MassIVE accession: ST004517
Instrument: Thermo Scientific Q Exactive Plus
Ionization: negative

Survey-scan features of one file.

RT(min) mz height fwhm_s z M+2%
0.07 91.0036 1.3e5 4 - -
0.11 88.9881 5.4e5 3 - -
0.17 91.0036 1.4e5 9 - -
0.21 88.9880 5.7e5 9 - -
0.30 88.9881 5.4e5 4 - -
0.30 146.9386 3.3e5 28 - -
0.37 89.0244 9.4e5 3 - -
0.37 91.0036 1.4e5 7 1 -
0.38 88.9880 6.1e5 3 - -
0.39 89.0244 8.9e5 3 - -
0.45 89.0244 9.4e5 4 - -
0.45 88.9881 5.9e5 3 - -
0.47 91.0036 1.4e5 7 - -
0.54 91.0036 1.3e5 2 - -
0.55 87.0087 1.4e5 6 - -
0.56 88.9880 7.2e5 10 - -
0.59 734.3576 2.1e5 3 1 8
0.60 91.0036 1.3e5 15 - -
0.63 191.9463 1.4e5 6 - -
0.63 275.9059 1.4e5 5 - -
0.63 148.9496 1.1e5 5 - -
0.64 728.8800 4.2e5 3 - -
0.64 729.8810 4.1e5 3 - -
0.64 731.8804 3.9e5 3 1 -
0.64 264.9273 9.7e4 4 - -
0.66 614.8993 8.4e5 3 - -
0.66 473.9256 7.7e5 4 - -
0.66 474.9221 7.6e5 4 1 25
0.66 616.8983 7.5e5 3 1 33
0.66 390.9328 7.1e5 3 1 -
0.66 615.9005 6.9e5 3 - -
0.66 586.9050 5.6e5 4 - -
0.66 730.8802 5.1e5 3 - -
0.66 588.9032 4.9e5 3 - -
0.66 860.8872 4.4e5 3 1 52
0.66 587.9059 4.1e5 3 - -
0.66 589.9038 3.1e5 3 1 -
0.66 737.8690 2.9e5 3 2 -
0.66 858.8869 2.5e5 3 - -
0.66 748.8789 2.5e5 3 - -
